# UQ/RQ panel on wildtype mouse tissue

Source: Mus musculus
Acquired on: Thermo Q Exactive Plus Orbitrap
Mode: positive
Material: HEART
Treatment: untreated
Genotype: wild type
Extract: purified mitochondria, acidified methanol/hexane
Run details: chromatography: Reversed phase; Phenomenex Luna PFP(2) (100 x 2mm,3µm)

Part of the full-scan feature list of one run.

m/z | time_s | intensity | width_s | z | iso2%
834.619 | 3 | 5.6e4 | 10 | - | -
876.552 | 5 | 3.6e4 | 2 | - | -
812.601 | 18 | 1.5e5 | 2 | - | -
748.596 | 20 | 4.6e4 | 2 | - | -
767.562 | 23 | 3.6e4 | 12 | - | -
715.209 | 26 | 3.6e4 | 1 | 1 | -
729.223 | 26 | 3.4e4 | 2 | - | -
832.584 | 27 | 7.6e4 | 5 | 1 | -
804.553 | 27 | 1.2e5 | 5 | 1 | -
834.615 | 28 | 8.6e4 | 18 | 1 | -
607.184 | 28 | 9.3e4 | 1 | 1 | -
606.187 | 28 | 4.2e4 | 1 | - | -
640.240 | 28 | 3.9e4 | 1 | 1 | -
639.211 | 28 | 4.1e4 | 1 | - | -
812.608 | 28 | 2.5e5 | 9 | - | -
621.200 | 28 | 9.4e4 | 1 | 1 | -
620.202 | 28 | 4.3e4 | 1 | - | -
657.233 | 29 | 6.7e4 | 1 | 1 | -
603.205 | 29 | 1.2e5 | 1 | 1 | 12
617.220 | 29 | 8.9e4 | 1 | 1 | -
737.286 | 30 | 1.3e5 | 1 | 1 | 26
753.252 | 30 | 7.8e4 | 1 | 1 | 18
775.235 | 30 | 7.5e4 | 1 | 1 | -
797.216 | 30 | 4.4e4 | 1 | 1 | -
788.547 | 32 | 2.1e5 | 3 | - | -
815.557 | 35 | 3.6e4 | 11 | - | -
832.590 | 43 | 4.7e4 | 63 | - | -
860.514 | 43 | 3.5e4 | 24 | - | -
834.595 | 43 | 5.0e4 | 1 | - | -
812.544 | 43 | 2.0e5 | 199 | - | -
858.505 | 43 | 4.9e4 | 121 | - | -
815.558 | 44 | 3.6e4 | 12 | - | -
926.522 | 44 | 5.3e4 | 26 | 1 | -
876.556 | 52 | 3.9e4 | 19 | - | -
890.584 | 52 | 3.6e4 | 3 | - | -
752.519 | 54 | 5.2e4 | 2 | 1 | -
708.493 | 55 | 7.8e4 | 3 | 1 | 13
748.600 | 57 | 3.9e4 | 1 | - | -
664.462 | 57 | 1.1e5 | 3 | 1 | 9
788.546 | 58 | 2.2e5 | 2 | - | -
926.521 | 58 | 4.0e4 | 38 | - | -
620.437 | 58 | 1.2e5 | 3 | 1 | 9
814.534 | 59 | 8.2e4 | 31 | - | -
815.558 | 59 | 3.4e4 | 6 | - | -
748.597 | 61 | 4.6e4 | 8 | - | -
814.559 | 66 | 6.9e4 | 2 | - | -
858.499 | 67 | 3.7e4 | 2 | - | -
814.534 | 68 | 7.7e4 | 3 | - | -
876.553 | 68 | 3.5e4 | 46 | 1 | -
748.588 | 69 | 4.2e4 | 3 | - | -
748.599 | 71 | 3.9e4 | 2 | - | -
788.547 | 71 | 2.2e5 | 10 | - | -
864.561 | 72 | 3.3e4 | 74 | - | -
748.590 | 72 | 4.3e4 | 2 | - | -
748.601 | 74 | 3.4e4 | 2 | - | -
814.559 | 74 | 7.5e4 | 2 | 1 | -
748.594 | 76 | 3.9e4 | 2 | - | -
814.533 | 76 | 7.7e4 | 8 | - | -
748.591 | 78 | 3.5e4 | 2 | - | -
886.544 | 79 | 3.7e4 | 75 | - | -
788.547 | 80 | 2.2e5 | 1 | - | -
748.601 | 81 | 3.5e4 | 2 | - | -
814.559 | 81 | 7.0e4 | 3 | 1 | -
748.591 | 84 | 3.7e4 | 2 | - | -
788.546 | 84 | 2.2e5 | 10 | - | -
814.535 | 85 | 7.9e4 | 2 | - | -
814.559 | 86 | 6.6e4 | 2 | 1 | -
814.534 | 92 | 7.3e4 | 2 | - | -
814.559 | 93 | 7.0e4 | 4 | - | -
748.600 | 94 | 3.6e4 | 11 | - | -
814.559 | 96 | 6.7e4 | 1 | - | -
814.534 | 97 | 7.6e4 | 2 | - | -
814.559 | 99 | 6.7e4 | 2 | - | -
788.546 | 100 | 2.2e5 | 9 | - | -
748.599 | 104 | 3.7e4 | 13 | - | -
815.557 | 104 | 3.5e4 | 27 | - | -
788.546 | 108 | 2.1e5 | 4 | - | -
815.702 | 109 | 6.0e4 | 142 | - | -
814.535 | 111 | 8.1e4 | 7 | - | -
788.546 | 112 | 2.1e5 | 4 | - | -
814.534 | 113 | 7.7e4 | 1 | - | -
748.601 | 114 | 3.4e4 | 7 | - | -
814.560 | 116 | 7.1e4 | 6 | - | -
788.547 | 117 | 2.1e5 | 6 | - | -
814.535 | 119 | 7.3e4 | 1 | - | -
748.601 | 122 | 3.7e4 | 7 | - | -
788.547 | 125 | 2.1e5 | 4 | - | -
767.564 | 132 | 3.8e4 | 178 | - | -
788.547 | 134 | 2.1e5 | 3 | - | -
926.522 | 134 | 3.4e4 | 18 | - | -
814.561 | 137 | 7.3e4 | 20 | 1 | -
814.535 | 139 | 7.6e4 | 2 | - | -
788.547 | 139 | 2.1e5 | 13 | - | -
814.533 | 144 | 6.8e4 | 2 | - | -
814.561 | 150 | 7.2e4 | 13 | 1 | -
788.547 | 155 | 2.0e5 | 4 | - | -
788.547 | 159 | 2.1e5 | 2 | - | -
788.547 | 162 | 2.2e5 | 8 | - | -
814.561 | 163 | 6.9e4 | 12 | - | -
815.551 | 165 | 3.5e4 | 6 | - | -
